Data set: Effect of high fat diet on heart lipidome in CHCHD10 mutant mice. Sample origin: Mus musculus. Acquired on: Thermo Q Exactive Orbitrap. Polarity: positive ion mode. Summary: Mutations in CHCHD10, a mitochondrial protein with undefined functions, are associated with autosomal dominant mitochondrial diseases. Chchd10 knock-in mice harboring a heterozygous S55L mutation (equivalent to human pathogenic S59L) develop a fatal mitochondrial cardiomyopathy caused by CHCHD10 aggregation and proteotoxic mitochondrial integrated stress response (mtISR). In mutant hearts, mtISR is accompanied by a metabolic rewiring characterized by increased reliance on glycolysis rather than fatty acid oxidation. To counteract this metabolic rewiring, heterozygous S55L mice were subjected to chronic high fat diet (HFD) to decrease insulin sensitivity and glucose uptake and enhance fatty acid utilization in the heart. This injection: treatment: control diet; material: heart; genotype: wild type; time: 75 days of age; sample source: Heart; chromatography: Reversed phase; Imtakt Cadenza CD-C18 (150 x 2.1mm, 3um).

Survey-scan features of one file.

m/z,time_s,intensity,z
348.070,111,2.2e7,1
357.249,112,1.5e7,1
349.054,112,8.3e6,1
348.929,118,7.0e6,1
364.903,119,6.7e6,1
307.043,120,3.4e7,1
263.146,120,2.2e7,1
304.211,127,8.3e6,1
332.242,141,9.5e6,1
360.274,169,1.5e7,1
386.289,193,1.2e7,1
376.258,198,1.6e8,1
477.379,198,1.1e8,1
463.363,198,3.2e7,1
421.316,198,9.6e6,1
393.285,199,8.9e7,1
436.316,199,1.8e7,1
388.305,221,1.4e7,1
430.273,241,8.0e7,1
414.320,247,1.5e7,1
361.273,269,8.3e6,1
437.373,272,1.4e7,1
372.310,283,1.7e7,1
416.336,299,2.1e7,-
468.307,301,1.1e7,1
568.338,303,1.1e9,1
1135.669,303,6.7e7,1
590.320,303,4.7e7,1
606.294,303,2.0e7,1
1157.651,303,1.5e7,1
398.325,306,1.2e7,1
448.341,313,1.1e7,1
582.294,314,7.9e6,1
1135.668,314,7.2e6,1
544.338,315,6.1e8,1
526.291,315,2.1e8,1
1111.669,315,2.1e7,1
1087.669,315,2.1e7,1
1051.575,315,1.7e7,1
1069.622,315,1.6e7,1
385.272,315,1.1e7,1
1093.621,315,9.3e6,1
596.333,317,1.1e7,1
494.323,318,6.1e7,1
566.320,318,1.7e7,-
548.273,318,1.3e7,1
424.341,320,7.1e6,1
1039.669,322,8.1e6,1
520.339,323,3.6e8,1
442.351,323,6.1e7,1
570.354,326,5.9e7,1
610.349,326,7.2e6,1
502.292,327,4.1e7,1
554.286,328,8.1e6,1
520.339,335,5.7e8,1
542.320,335,4.8e7,1
558.294,335,1.7e7,1
1039.669,335,1.5e7,1
482.323,339,9.6e6,1
398.326,340,9.9e6,1
546.354,342,3.1e7,1
570.354,343,1.4e8,1
592.336,343,1.2e7,1
478.292,344,1.7e7,1
596.370,346,8.1e6,1
424.341,348,2.8e7,1
485.287,348,9.4e6,1
467.276,348,8.5e6,1
313.273,348,7.4e6,1
508.339,349,7.1e6,1
400.341,353,4.3e7,1
528.307,354,2.6e7,1
496.339,357,1.7e8,1
518.321,357,1.6e7,1
426.357,362,8.7e7,1
572.370,362,2.0e7,1
544.336,366,3.7e7,1
529.398,366,2.2e7,1
444.367,366,1.4e7,1
560.310,366,1.3e7,1
522.354,367,4.7e8,1
1043.701,367,1.2e7,1
1039.667,368,1.1e7,1
1017.685,369,5.3e7,1
496.339,371,2.6e9,1
991.670,371,2.7e8,1
1013.652,371,3.9e7,1
518.321,374,6.6e7,1
534.294,374,2.0e7,1
470.383,375,1.8e7,1
1024.729,376,2.9e7,1
1046.711,377,8.0e6,1
529.398,378,4.9e8,1
528.392,378,3.0e7,-
551.380,378,2.3e7,1
1057.789,378,1.1e7,1
567.354,378,7.9e6,1
522.355,379,6.7e8,1
1050.745,379,3.2e7,1
548.370,379,1.1e7,1
1072.727,379,7.8e6,1
544.336,381,3.7e7,1
1043.701,381,2.3e7,1
560.310,382,1.3e7,1
454.292,384,5.0e7,1
476.274,385,7.3e6,1
487.351,391,7.2e7,1
509.333,391,1.0e7,1
966.651,392,7.3e6,1
480.310,393,7.6e7,1
548.370,393,1.4e7,1
502.289,393,1.1e7,1
480.344,396,1.8e8,1
502.326,396,1.0e7,1
601.334,397,9.5e6,1
583.323,398,1.4e7,1
654.331,402,3.6e7,1
637.304,402,3.1e7,1
682.362,402,2.2e7,1
352.320,403,1.1e7,1
426.357,403,7.5e6,1
506.360,405,1.3e7,1
482.360,406,1.6e7,1
510.355,407,2.4e7,1
452.373,407,8.0e6,1
438.297,415,3.9e7,1
508.376,415,1.1e7,1
460.279,415,7.0e6,1
428.373,421,1.8e7,1
464.313,424,2.3e7,1
454.389,425,3.9e7,1
298.346,428,6.9e6,1
524.371,430,2.8e7,1
284.331,431,7.5e6,1
562.326,447,2.3e7,-
524.370,448,1.9e9,1
1047.732,448,1.7e8,1
1069.714,448,4.1e7,1
546.352,453,8.5e7,1
563.329,453,6.7e6,-
550.385,454,1.5e7,1
314.341,465,7.0e6,1
740.550,466,7.7e6,1
482.324,468,2.3e8,1
963.639,468,3.9e7,1
504.305,468,2.8e7,1
985.621,468,1.2e7,1
520.280,468,7.2e6,1
696.525,474,1.1e7,1
652.500,484,1.1e7,1
608.473,494,7.9e6,1
538.386,497,7.4e6,1
431.384,500,6.8e6,1
408.308,501,1.1e7,1
902.393,502,1.5e7,1
885.366,503,1.7e7,1
564.446,506,7.1e6,1
466.329,509,2.3e7,1
408.308,525,1.3e7,1
925.520,588,7.3e6,1
338.341,746,1.1e8,1
675.675,746,5.2e7,1
828.553,758,1.1e7,1
878.568,781,2.1e7,1
804.553,792,1.1e7,1
778.537,811,2.0e7,1
780.551,817,1.2e7,1
854.567,818,4.2e7,1
804.552,823,8.6e7,1
826.533,823,7.6e6,1
754.536,847,1.4e7,1
868.523,848,1.8e7,1
701.557,848,1.7e7,1
830.633,851,1.3e7,1
830.567,853,2.2e9,1
852.548,855,8.0e7,1
876.557,861,1.5e7,1
859.530,861,7.2e6,1
780.552,862,8.5e7,1
599.502,862,1.3e7,1
881.513,862,7.6e6,1
902.573,870,2.4e7,1
625.518,870,1.8e7,1
907.528,870,1.2e7,1
885.547,870,9.5e6,1
804.552,871,4.2e7,1
762.506,871,2.4e7,1
730.537,874,3.3e7,1
880.583,875,1.1e7,1
429.372,881,8.4e6,1
792.552,884,3.4e7,1
856.583,888,3.8e7,1
756.552,889,8.2e7,1
806.568,893,8.8e8,1
828.549,893,5.3e7,1
844.523,893,1.3e7,1
601.518,894,8.3e6,1
878.572,895,8.8e6,1
818.567,900,1.7e7,1
832.582,901,7.4e7,1
